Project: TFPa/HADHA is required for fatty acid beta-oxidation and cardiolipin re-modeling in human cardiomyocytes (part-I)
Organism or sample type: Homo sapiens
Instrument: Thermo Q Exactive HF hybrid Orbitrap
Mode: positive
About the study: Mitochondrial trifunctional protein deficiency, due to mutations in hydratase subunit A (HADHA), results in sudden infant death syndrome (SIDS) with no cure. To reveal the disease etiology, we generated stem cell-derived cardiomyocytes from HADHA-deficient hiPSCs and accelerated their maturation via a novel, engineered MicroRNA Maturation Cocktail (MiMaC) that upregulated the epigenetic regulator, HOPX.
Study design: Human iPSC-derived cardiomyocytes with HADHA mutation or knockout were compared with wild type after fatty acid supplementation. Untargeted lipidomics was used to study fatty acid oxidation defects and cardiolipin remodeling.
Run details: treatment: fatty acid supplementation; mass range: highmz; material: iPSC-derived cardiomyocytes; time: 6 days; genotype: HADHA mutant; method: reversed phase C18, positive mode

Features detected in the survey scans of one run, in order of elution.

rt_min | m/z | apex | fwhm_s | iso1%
4.83 | 1635.082 | 3.5e5 | 4 | -
4.83 | 1570.145 | 3.3e5 | 2 | -
4.83 | 1713.095 | 2.5e5 | 3 | 100
4.83 | 1201.309 | 1.4e5 | 4 | -
4.83 | 1638.599 | 1.3e5 | 2 | -
4.85 | 1565.436 | 2.8e5 | 3 | -
4.86 | 1550.611 | 3.7e5 | 3 | 157
4.86 | 1586.617 | 3.1e5 | 2 | 66
4.86 | 1208.837 | 2.8e5 | 2 | 85
4.86 | 1953.378 | 2.5e5 | 5 | -
4.86 | 1717.115 | 2.4e5 | 3 | 132
4.86 | 1567.584 | 2.2e5 | 2 | -
4.86 | 1978.879 | 2.0e5 | 3 | -
4.86 | 1525.600 | 1.8e5 | 4 | -
4.86 | 1627.599 | 1.5e5 | 4 | -
4.87 | 1574.610 | 3.8e5 | 2 | 154
4.87 | 1585.061 | 3.6e5 | 3 | -
4.87 | 1562.605 | 3.6e5 | 4 | -
4.87 | 1590.380 | 3.4e5 | 3 | 106
4.87 | 1495.074 | 3.4e5 | 2 | -
4.87 | 1667.099 | 3.4e5 | 5 | -
4.87 | 1476.035 | 2.8e5 | 2 | 109
4.87 | 1941.374 | 2.2e5 | 2 | -
4.87 | 1485.030 | 2.2e5 | 3 | -
4.87 | 1990.879 | 2.2e5 | 2 | -
4.87 | 1549.600 | 2.1e5 | 3 | -
4.87 | 1520.578 | 2.0e5 | 2 | -
4.87 | 1599.605 | 1.8e5 | 2 | -
4.87 | 1969.385 | 1.8e5 | 4 | -
4.87 | 1991.376 | 1.7e5 | 3 | -
4.87 | 1965.374 | 1.6e5 | 3 | -
4.87 | 1613.597 | 1.5e5 | 3 | 132
4.87 | 1536.600 | 1.2e5 | 2 | -
4.88 | 1540.354 | 3.8e5 | 2 | 96
4.88 | 1946.865 | 6.8e4 | 2 | -
4.88 | 1577.612 | 2.5e5 | 3 | -
4.88 | 1625.078 | 2.1e5 | 3 | -
4.88 | 1972.363 | 1.4e5 | 3 | -
4.88 | 1980.380 | 1.4e5 | 3 | -
4.88 | 1610.585 | 1.1e5 | 3 | -
4.88 | 1605.600 | 1.0e5 | 4 | -
4.88 | 1612.612 | 7.7e4 | 3 | -
4.89 | 1601.081 | 2.8e5 | 8 | 78
4.89 | 1675.094 | 2.5e5 | 5 | -
4.89 | 1560.054 | 2.2e5 | 3 | -
4.90 | 1578.080 | 3.8e5 | 3 | -
4.90 | 1926.392 | 3.4e5 | 2 | -
4.90 | 1576.109 | 3.3e5 | 3 | -
4.90 | 1463.154 | 3.2e5 | 4 | -
4.90 | 1929.384 | 3.2e5 | 4 | -
4.90 | 1500.080 | 3.0e5 | 2 | 94
4.90 | 1912.870 | 2.8e5 | 6 | -
4.90 | 1974.879 | 2.7e5 | 6 | 110
4.90 | 1949.872 | 2.7e5 | 7 | -
4.90 | 1958.386 | 2.7e5 | 9 | -
4.90 | 1966.890 | 2.6e5 | 7 | 137
4.90 | 1954.382 | 2.6e5 | 5 | 118
4.90 | 1922.876 | 2.4e5 | 6 | 98
4.90 | 1964.381 | 2.4e5 | 7 | -
4.90 | 1987.881 | 1.8e5 | 8 | -
4.91 | 1962.886 | 3.7e5 | 7 | 67
4.91 | 1588.619 | 3.3e5 | 5 | -
4.91 | 1967.391 | 2.9e5 | 7 | 124
4.91 | 1593.602 | 2.7e5 | 2 | -
4.91 | 1937.881 | 2.7e5 | 5 | 89
4.91 | 1976.395 | 2.6e5 | 4 | -
4.91 | 1572.613 | 2.3e5 | 4 | -
4.92 | 1578.606 | 3.7e5 | 4 | -
4.92 | 1934.885 | 3.1e5 | 3 | -
4.92 | 1937.382 | 2.8e5 | 5 | 103
4.92 | 1902.386 | 2.6e5 | 3 | -
4.92 | 1459.068 | 1.0e5 | 4 | -
4.93 | 1914.386 | 3.6e5 | 4 | 48
4.93 | 1919.894 | 3.3e5 | 4 | -
4.93 | 1957.387 | 3.1e5 | 6 | -
4.93 | 1952.875 | 2.9e5 | 4 | -
4.93 | 1515.638 | 1.7e5 | 4 | -
4.94 | 1544.596 | 3.6e5 | 4 | 76
4.94 | 1947.387 | 2.9e5 | 7 | 78
4.94 | 1921.884 | 2.8e5 | 4 | -
4.94 | 1936.881 | 2.3e5 | 7 | -
4.94 | 1603.613 | 2.3e5 | 5 | -
4.94 | 1968.388 | 2.3e5 | 10 | 119
4.94 | 1954.876 | 1.9e5 | 15 | -
4.94 | 1909.375 | 1.7e5 | 3 | -
4.94 | 1633.122 | 1.5e5 | 3 | -
4.94 | 1237.776 | 1.4e5 | 3 | -
4.94 | 1904.377 | 1.3e5 | 6 | -
4.95 | 1533.589 | 3.7e5 | 3 | 202
4.95 | 1950.885 | 2.7e5 | 7 | 75
4.95 | 1908.894 | 2.6e5 | 3 | -
4.95 | 1939.379 | 2.6e5 | 4 | -
4.95 | 1916.873 | 2.5e5 | 8 | 319
4.95 | 1584.128 | 2.5e5 | 3 | -
4.95 | 1941.388 | 2.4e5 | 2 | 174
4.95 | 1924.874 | 2.3e5 | 4 | 106
4.95 | 1590.606 | 2.2e5 | 4 | 128
4.95 | 1980.373 | 2.1e5 | 3 | -
4.95 | 1547.603 | 2.1e5 | 5 | 117
4.95 | 1922.379 | 1.8e5 | 3 | 133
